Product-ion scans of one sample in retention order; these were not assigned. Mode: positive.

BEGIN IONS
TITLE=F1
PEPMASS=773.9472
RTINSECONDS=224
462.265 100
480.276 66
463.269 27
496.271 25
498.286 23
481.279 19
478.260 17
337.252 14
464.272 11
514.281 11
516.303 10
450.265 8
499.289 7
497.271 7
460.248 7
126.024 6
482.278 5
479.268 5
338.254 4
515.288 4
335.233 4
208.065 4
END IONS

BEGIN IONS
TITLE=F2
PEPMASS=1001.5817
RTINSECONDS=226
480.277 100
462.267 38
450.266 32
481.279 30
498.288 14
463.268 13
451.270 9
482.279 8
337.253 7
516.298 5
499.289 5
468.274 4
464.267 4
END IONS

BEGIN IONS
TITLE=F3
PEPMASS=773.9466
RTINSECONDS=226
480.276 100
481.279 29
462.266 17
498.287 16
482.277 9
516.297 7
463.269 5
499.289 4
337.251 3
END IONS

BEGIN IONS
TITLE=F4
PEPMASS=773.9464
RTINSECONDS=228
480.276 100
481.280 29
498.286 15
462.266 10
482.279 8
516.298 7
499.291 4
463.269 3
END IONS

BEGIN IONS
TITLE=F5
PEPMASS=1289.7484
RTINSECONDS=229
480.275 100
498.290 81
464.282 70
516.298 65
482.291 47
500.305 37
481.275 32
499.292 29
465.283 22
517.303 21
1015.601 17
483.291 17
462.268 17
1013.585 16
999.593 13
501.295 11
504.301 11
1016.583 10
998.597 9
1031.595 9
997.569 9
518.307 7
END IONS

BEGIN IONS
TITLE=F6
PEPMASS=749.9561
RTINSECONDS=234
464.281 100
465.284 30
482.291 12
466.281 9
483.298 4
339.267 4
END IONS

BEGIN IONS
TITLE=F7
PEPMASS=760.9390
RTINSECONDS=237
464.281 100
465.284 32
466.283 10
482.292 9
522.285 5
339.265 5
486.258 4
END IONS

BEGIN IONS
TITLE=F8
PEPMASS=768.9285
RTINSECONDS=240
464.281 100
465.285 29
466.283 10
502.231 7
482.291 7
339.269 4
END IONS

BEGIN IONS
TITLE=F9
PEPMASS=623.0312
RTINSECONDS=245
540.006 100
623.030 98
477.989 40
558.014 36
393.969 23
455.986 22
475.993 22
413.978 15
415.972 13
541.009 12
331.952 10
351.962 9
289.940 7
287.947 6
478.984 5
457.983 5
373.966 5
269.939 5
291.939 5
353.954 5
125.993 5
559.023 5
END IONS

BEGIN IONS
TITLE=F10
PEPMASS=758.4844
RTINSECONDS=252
464.281 100
486.263 30
465.283 27
522.288 19
504.270 18
339.266 11
466.280 9
201.164 9
487.269 9
148.005 7
482.292 6
523.286 6
208.066 5
505.281 5
215.179 4
321.254 4
126.026 4
488.260 4
464.168 3
END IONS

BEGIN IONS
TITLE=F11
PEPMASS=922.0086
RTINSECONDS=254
922.017 100
464.284 23
465.291 13
466.298 6
789.993 4
483.307 3
225.188 3
464.149 3
677.973 3
466.222 3
207.173 3
321.259 2
225.164 2
314.162 2
175.149 2
370.266 2
340.276 2
354.130 2
151.124 2
466.261 2
168.104 2
302.155 2
END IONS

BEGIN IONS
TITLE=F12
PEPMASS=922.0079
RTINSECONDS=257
922.014 100
464.281 35
465.285 16
677.981 4
240.114 3
422.211 3
466.277 3
464.158 3
126.024 3
149.132 3
208.065 2
189.171 2
271.104 2
315.244 2
147.124 2
150.029 2
225.181 2
464.194 2
482.272 2
622.015 2
318.179 2
791.015 2
END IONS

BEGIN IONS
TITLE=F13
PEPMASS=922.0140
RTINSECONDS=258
922.014 100
464.284 29
465.284 10
466.271 5
789.986 4
482.295 3
126.027 3
215.187 3
464.194 3
340.268 2
405.228 2
201.169 2
302.104 2
406.186 2
229.152 2
180.052 2
395.158 2
886.444 2
126.007 2
339.272 2
790.981 2
340.071 2
END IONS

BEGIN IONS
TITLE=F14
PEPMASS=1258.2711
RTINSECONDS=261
464.283 100
482.293 71
522.288 67
999.601 52
500.306 43
465.285 35
1000.608 25
1021.582 23
483.298 21
523.289 21
1022.591 15
1001.599 13
501.307 11
466.289 10
1023.583 8
484.293 7
981.598 5
1002.614 5
502.305 5
500.226 5
524.286 4
504.281 4
END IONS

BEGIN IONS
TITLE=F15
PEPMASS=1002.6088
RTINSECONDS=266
464.281 100
465.285 33
482.291 15
466.283 10
483.295 5
500.302 3
END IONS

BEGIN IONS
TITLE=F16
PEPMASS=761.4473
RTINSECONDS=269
464.281 100
522.286 51
465.286 32
504.273 21
486.263 19
523.289 17
482.295 13
466.284 11
505.277 8
524.284 6
487.266 6
483.298 5
339.267 4
END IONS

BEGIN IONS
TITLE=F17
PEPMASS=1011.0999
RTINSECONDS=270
464.281 100
522.285 73
482.290 45
465.285 30
523.289 24
500.304 17
483.295 12
466.282 11
504.275 10
999.609 8
480.278 7
524.290 7
501.306 5
1000.605 4
484.294 4
END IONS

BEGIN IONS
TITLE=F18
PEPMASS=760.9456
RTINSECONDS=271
464.282 100
522.286 50
465.284 29
504.274 22
486.265 19
523.287 15
482.288 11
466.284 9
505.281 8
524.281 6
487.258 6
483.301 4
339.271 4
END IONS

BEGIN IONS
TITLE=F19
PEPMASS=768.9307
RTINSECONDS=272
464.281 100
465.286 27
522.285 16
482.295 10
466.280 9
504.275 8
502.225 6
523.282 6
339.266 5
486.271 4
201.159 3
END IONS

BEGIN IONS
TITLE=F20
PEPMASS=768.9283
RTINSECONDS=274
464.281 100
465.284 29
522.284 17
482.290 12
466.280 8
504.278 8
486.262 6
502.226 5
483.297 5
523.287 5
339.265 4
201.164 4
END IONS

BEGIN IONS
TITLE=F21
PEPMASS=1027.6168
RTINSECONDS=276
464.281 100
482.292 48
465.285 31
500.304 23
483.296 15
343.262 10
466.280 8
501.302 8
999.604 5
484.297 5
522.287 4
1000.604 4
344.260 3
END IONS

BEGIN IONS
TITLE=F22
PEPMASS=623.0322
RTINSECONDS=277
623.032 100
540.006 95
477.989 37
558.016 36
475.994 23
393.969 22
455.987 17
415.972 14
413.976 13
331.952 11
541.010 10
351.961 9
457.984 6
289.944 6
478.988 5
290.927 5
353.953 5
269.937 4
373.963 4
287.946 4
333.950 4
329.957 4
END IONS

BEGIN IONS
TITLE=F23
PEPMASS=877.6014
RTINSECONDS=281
464.282 100
465.283 36
482.281 10
466.295 9
464.201 9
339.267 8
208.065 7
377.230 5
149.136 5
467.264 4
486.250 4
215.188 4
484.293 4
465.179 4
131.090 3
538.228 3
201.169 3
243.213 3
544.258 3
END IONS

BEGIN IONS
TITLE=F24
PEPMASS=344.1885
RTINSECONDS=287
209.136 100
240.198 45
111.028 34
194.191 29
97.014 21
210.139 17
175.146 12
197.139 11
161.132 11
99.030 11
105.073 10
299.188 9
135.115 9
298.181 9
342.262 9
95.092 9
282.105 9
195.111 9
252.238 8
164.071 7
153.039 7
255.137 7
END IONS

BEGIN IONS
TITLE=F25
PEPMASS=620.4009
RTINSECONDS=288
540.005 100
444.366 58
477.989 41
558.018 33
475.994 26
393.968 22
455.989 19
620.401 16
415.971 14
331.952 13
445.369 12
541.012 12
413.977 11
184.075 10
351.960 8
478.984 7
367.283 6
349.966 5
457.975 5
333.952 5
391.977 5
141.020 4
END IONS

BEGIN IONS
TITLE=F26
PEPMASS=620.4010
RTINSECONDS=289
540.005 100
444.366 54
477.986 39
558.018 24
393.970 22
620.400 21
455.988 17
475.991 17
413.980 14
445.370 14
415.973 12
331.953 12
289.941 10
541.009 10
184.074 10
367.284 9
351.960 8
457.982 5
291.937 5
478.983 5
353.955 4
290.933 4
END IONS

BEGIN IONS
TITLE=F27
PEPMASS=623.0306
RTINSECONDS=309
623.032 100
540.006 97
477.988 36
558.016 34
393.969 22
475.992 21
455.989 18
415.972 13
413.975 12
331.954 12
541.009 12
351.960 10
289.943 6
457.985 6
559.014 5
478.990 5
395.965 4
333.950 4
329.957 4
353.954 4
373.963 4
269.937 4
END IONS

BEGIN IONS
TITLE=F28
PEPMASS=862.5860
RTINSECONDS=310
466.297 100
467.301 30
341.283 12
468.295 8
126.023 7
323.273 5
END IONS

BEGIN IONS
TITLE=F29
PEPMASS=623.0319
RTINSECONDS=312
540.006 100
623.031 97
477.988 36
558.015 35
475.995 22
393.971 22
455.988 20
413.976 14
415.971 12
331.953 12
541.009 12
351.960 8
289.944 7
478.985 5
457.985 5
559.020 5
333.949 4
353.955 4
291.938 4
290.926 4
395.962 4
287.947 4
END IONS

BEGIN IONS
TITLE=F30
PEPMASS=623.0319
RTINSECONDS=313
540.007 100
623.030 95
477.989 40
558.016 32
475.994 21
455.987 20
393.969 18
415.973 15
413.978 14
541.009 12
331.953 12
351.958 10
457.979 7
289.941 7
125.994 6
478.987 5
559.017 4
287.947 4
269.937 4
395.969 4
353.960 4
416.961 4
END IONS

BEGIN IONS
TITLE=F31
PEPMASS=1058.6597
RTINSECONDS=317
506.328 100
441.332 40
507.331 35
442.335 12
508.331 11
504.314 10
459.343 10
524.341 10
383.330 9
460.348 4
525.344 4
481.296 3
505.317 3
END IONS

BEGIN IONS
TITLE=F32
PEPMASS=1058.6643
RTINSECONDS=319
506.329 100
507.331 34
441.332 28
524.338 10
442.335 9
508.333 9
459.340 7
383.329 6
504.314 6
525.345 3
END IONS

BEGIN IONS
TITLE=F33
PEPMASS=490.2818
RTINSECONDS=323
130.051 100
162.025 76
138.024 38
107.089 33
112.041 28
147.117 21
119.085 20
120.011 17
189.168 16
313.217 15
165.124 15
187.148 15
145.099 14
149.136 14
95.088 14
165.099 14
109.104 13
245.228 13
133.094 13
159.118 13
173.135 13
111.085 12
END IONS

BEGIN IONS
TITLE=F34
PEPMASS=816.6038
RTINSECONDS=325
282.279 100
300.289 23
283.281 21
383.331 4
301.290 4
252.271 4
441.334 3
END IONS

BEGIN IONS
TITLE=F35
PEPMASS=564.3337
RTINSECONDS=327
148.006 100
528.311 79
184.073 58
142.942 43
529.307 25
104.109 13
184.044 7
528.218 7
530.311 6
135.118 5
354.170 5
562.283 5
441.323 5
544.305 4
546.305 4
113.096 4
544.338 4
404.307 4
185.075 4
561.290 3
144.938 3
526.296 3
END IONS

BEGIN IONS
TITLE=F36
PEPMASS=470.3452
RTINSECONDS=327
470.342 100
277.215 72
121.104 36
95.089 23
107.091 23
144.103 23
135.115 22
149.135 22
379.243 21
119.087 21
175.152 20
105.075 19
161.135 19
159.114 19
109.104 19
163.150 19
201.163 15
337.169 14
133.099 14
145.098 14
122.107 14
161.103 13
END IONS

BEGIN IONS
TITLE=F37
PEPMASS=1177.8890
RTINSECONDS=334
357.277 100
358.280 26
375.288 14
359.283 4
376.291 3
339.267 3
END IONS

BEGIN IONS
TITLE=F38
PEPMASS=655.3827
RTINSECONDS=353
655.383 100
479.352 78
199.023 51
184.071 26
507.304 19
480.345 15
481.353 12
357.174 11
483.330 11
497.359 10
426.346 9
359.224 8
480.304 8
351.250 8
203.182 8
405.253 8
425.325 7
390.234 7
453.377 6
329.176 6
653.410 6
181.019 6
END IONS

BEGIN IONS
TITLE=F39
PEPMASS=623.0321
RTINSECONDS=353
623.032 100
540.007 78
477.989 36
558.020 30
393.971 21
475.990 21
455.988 15
415.976 12
541.007 11
413.977 10
331.953 10
557.283 9
351.961 7
289.942 6
329.959 6
457.984 5
478.990 5
575.293 5
287.945 4
373.968 4
290.927 4
311.948 4
END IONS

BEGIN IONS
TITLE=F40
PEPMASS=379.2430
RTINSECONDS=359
379.242 100
279.157 31
145.104 12
209.115 9
105.075 9
183.115 8
143.090 8
141.069 7
131.088 7
185.131 7
243.215 7
147.123 6
159.121 6
278.144 6
119.084 6
107.083 5
267.209 5
197.133 5
263.125 5
129.073 5
280.163 5
215.148 5
END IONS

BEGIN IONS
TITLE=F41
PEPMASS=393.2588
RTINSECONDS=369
393.257 100
357.274 17
147.108 12
215.180 12
117.077 10
185.085 10
203.149 9
105.076 9
173.132 8
161.138 8
241.156 8
183.118 8
169.111 7
161.108 7
283.242 7
109.100 7
171.122 7
95.088 6
187.152 6
391.232 6
149.135 6
173.102 6
END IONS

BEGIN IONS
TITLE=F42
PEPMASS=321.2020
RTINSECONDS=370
321.203 100
209.073 13
169.098 11
185.086 6
175.074 5
105.073 4
193.122 4
136.097 4
306.134 4
135.119 3
95.082 3
129.067 3
144.085 3
109.100 3
273.169 3
96.075 3
END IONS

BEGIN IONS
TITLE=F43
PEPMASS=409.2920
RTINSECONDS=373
409.290 100
407.281 15
203.180 13
147.121 12
213.155 11
189.171 11
205.159 10
171.114 9
207.128 8
407.215 7
135.106 7
261.092 7
119.084 7
123.119 6
105.072 6
107.084 6
228.098 6
100.067 5
115.079 5
191.181 5
394.356 5
285.051 5
END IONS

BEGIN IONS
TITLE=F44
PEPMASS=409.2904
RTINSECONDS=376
407.277 100
187.153 64
173.139 58
159.116 57
109.105 49
123.125 49
121.096 45
187.035 44
215.175 44
153.060 43
253.152 42
131.088 41
184.085 41
148.014 40
343.170 36
183.044 36
147.120 36
130.057 34
269.170 32
111.083 32
309.260 31
325.229 31
END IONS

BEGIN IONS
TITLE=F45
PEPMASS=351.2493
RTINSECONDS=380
351.248 100
349.231 18
184.074 10
264.272 6
105.072 3
129.065 3
133.106 3
283.213 3
131.089 3
322.289 3
149.019 3
165.095 2
209.111 2
129.127 2
157.075 2
135.080 2
160.126 2
101.065 2
120.085 2
161.085 2
146.112 2
242.164 1
END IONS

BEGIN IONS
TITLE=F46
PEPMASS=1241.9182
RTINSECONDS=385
429.296 100
430.300 28
447.307 22
383.329 9
448.310 6
431.303 5
365.319 4
END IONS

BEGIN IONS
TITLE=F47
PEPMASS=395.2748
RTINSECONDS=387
395.280 100
295.169 10
131.085 9
371.212 9
347.226 7
135.119 7
201.168 7
227.037 7
362.302 6
393.265 6
173.140 6
372.208 6
109.105 6
315.211 6
199.115 6
199.139 6
164.119 5
216.178 5
266.206 5
147.108 5
240.051 5
157.970 5
END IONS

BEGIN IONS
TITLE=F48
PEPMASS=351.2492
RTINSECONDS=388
351.249 100
223.132 13
184.071 7
264.265 7
224.131 5
209.107 4
131.090 4
105.071 3
240.251 3
265.261 2
141.072 2
133.099 2
321.255 2
253.199 2
125.017 2
213.131 2
171.117 2
107.084 2
143.081 2
123.081 2
331.219 2
122.068 1
END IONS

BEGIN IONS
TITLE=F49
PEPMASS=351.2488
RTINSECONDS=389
351.249 100
195.101 19
223.134 12
184.076 8
264.264 6
105.074 5
349.235 4
131.085 3
264.240 3
139.115 3
119.088 3
224.141 3
201.131 2
196.107 2
128.062 2
157.107 2
182.111 2
171.117 2
201.157 2
129.060 2
167.116 2
143.073 2
END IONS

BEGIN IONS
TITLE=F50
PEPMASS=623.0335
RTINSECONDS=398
540.008 100
623.030 82
477.991 41
558.015 28
393.970 22
475.993 22
541.013 16
455.985 15
413.974 14
415.975 14
331.953 11
457.982 8
289.945 7
351.960 7
395.950 6
353.959 6
539.891 6
411.987 5
287.951 5
478.993 5
269.939 5
291.937 5
END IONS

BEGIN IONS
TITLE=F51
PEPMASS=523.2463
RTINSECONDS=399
184.076 100
148.005 84
142.939 80
523.245 61
486.249 45
487.256 18
521.316 17
488.262 13
504.269 12
185.083 11
133.101 11
125.001 9
521.274 9
199.137 8
160.952 8
341.300 8
142.904 8
157.095 7
142.064 7
95.090 7
150.000 6
269.132 6
END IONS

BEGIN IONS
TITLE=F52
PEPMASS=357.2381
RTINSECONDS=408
357.240 100
95.088 14
133.106 11
121.098 11
123.122 9
263.237 9
145.101 7
105.073 7
135.084 6
232.138 6
119.053 6
355.238 6
117.072 6
185.137 6
215.179 5
175.150 5
132.096 5
298.250 5
161.130 5
178.160 5
188.113 5
135.116 5
END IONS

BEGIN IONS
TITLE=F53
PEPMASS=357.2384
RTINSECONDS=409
357.238 100
109.103 15
326.246 15
95.086 13
337.249 11
97.066 11
135.121 10
146.100 9
141.130 9
151.140 9
107.091 8
298.257 7
145.074 7
149.068 7
173.132 7
184.124 6
159.114 6
355.280 6
189.174 6
317.260 6
201.133 6
149.101 6
END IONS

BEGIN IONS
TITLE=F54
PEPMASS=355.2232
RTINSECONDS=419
355.223 100
184.078 36
264.267 17
133.072 11
265.260 9
117.071 9
151.079 9
264.243 8
185.077 8
137.066 7
221.161 7
149.109 7
175.116 6
131.089 6
194.116 6
199.153 6
135.118 5
137.105 5
183.041 5
97.061 5
132.058 5
303.174 5
END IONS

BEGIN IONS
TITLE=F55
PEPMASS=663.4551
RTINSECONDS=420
331.222 100
355.221 76
356.228 17
332.227 16
357.230 6
END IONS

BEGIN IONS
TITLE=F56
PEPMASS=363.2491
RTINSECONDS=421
363.250 100
209.118 11
361.235 7
251.054 7
143.086 6
153.103 6
95.076 6
129.067 6
147.117 5
135.078 5
265.210 5
281.225 5
293.206 5
187.150 5
107.095 4
261.130 4
111.121 4
197.130 4
161.134 4
189.173 4
157.108 4
137.037 4
END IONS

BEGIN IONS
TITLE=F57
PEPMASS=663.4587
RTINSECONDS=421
355.223 100
331.221 75
332.226 20
356.225 19
359.250 18
357.239 12
335.218 3
335.257 3
383.225 3
END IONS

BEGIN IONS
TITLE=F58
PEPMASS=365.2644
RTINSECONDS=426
365.264 100
363.249 12
159.121 2
209.108 2
283.241 2
253.195 2
241.193 2
105.078 2
145.101 2
173.132 2
107.086 2
145.066 2
157.100 2
171.120 2
151.134 1
331.206 1
254.190 1
187.143 1
199.147 1
105.063 1
313.196 1
149.136 1
END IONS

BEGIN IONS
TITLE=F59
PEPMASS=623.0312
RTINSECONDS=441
540.005 100
623.031 82
477.983 40
558.019 31
475.992 28
455.989 25
393.963 23
415.969 19
331.955 17
413.973 14
289.946 11
541.004 11
457.987 9
395.963 8
559.028 7
478.978 7
477.928 7
291.940 7
351.962 7
373.957 7
311.945 6
290.925 6
END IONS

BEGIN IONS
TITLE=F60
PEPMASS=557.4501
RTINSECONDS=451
301.209 100
149.025 16
302.216 15
END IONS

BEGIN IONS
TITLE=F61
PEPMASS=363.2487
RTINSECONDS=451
363.244 100
229.192 10
119.087 9
255.205 9
211.069 8
145.096 7
254.211 7
95.088 6
159.125 6
147.124 5
361.233 5
175.131 5
359.138 5
199.018 5
201.163 5
173.118 5
158.078 5
282.222 5
318.276 5
109.104 4
146.109 4
240.161 4
END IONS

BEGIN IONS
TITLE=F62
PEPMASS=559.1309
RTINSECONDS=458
559.132 100
225.060 2
357.068 2
223.067 2
557.388 1
203.071 1
287.003 1
301.060 1
226.044 1
149.024 1
227.046 1
557.209 1
224.068 1
302.067 1
299.061 1
159.084 1
286.015 1
305.023 1
557.431 1
150.021 1
430.322 1
250.172 1
END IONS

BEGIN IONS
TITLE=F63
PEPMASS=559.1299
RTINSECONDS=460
559.129 100
203.071 15
149.025 12
204.075 9
159.080 8
205.079 3
301.062 3
225.048 2
160.087 2
286.018 2
287.007 2
175.044 1
291.162 1
150.027 1
223.063 1
227.047 1
299.055 1
433.263 1
300.070 1
357.067 1
109.103 1
300.045 1
END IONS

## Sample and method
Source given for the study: animalia
Instrument: maXis
Preparation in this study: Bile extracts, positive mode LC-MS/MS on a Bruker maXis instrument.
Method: positive mode LC-MS/MS, maXis
Material: bile
Dataset: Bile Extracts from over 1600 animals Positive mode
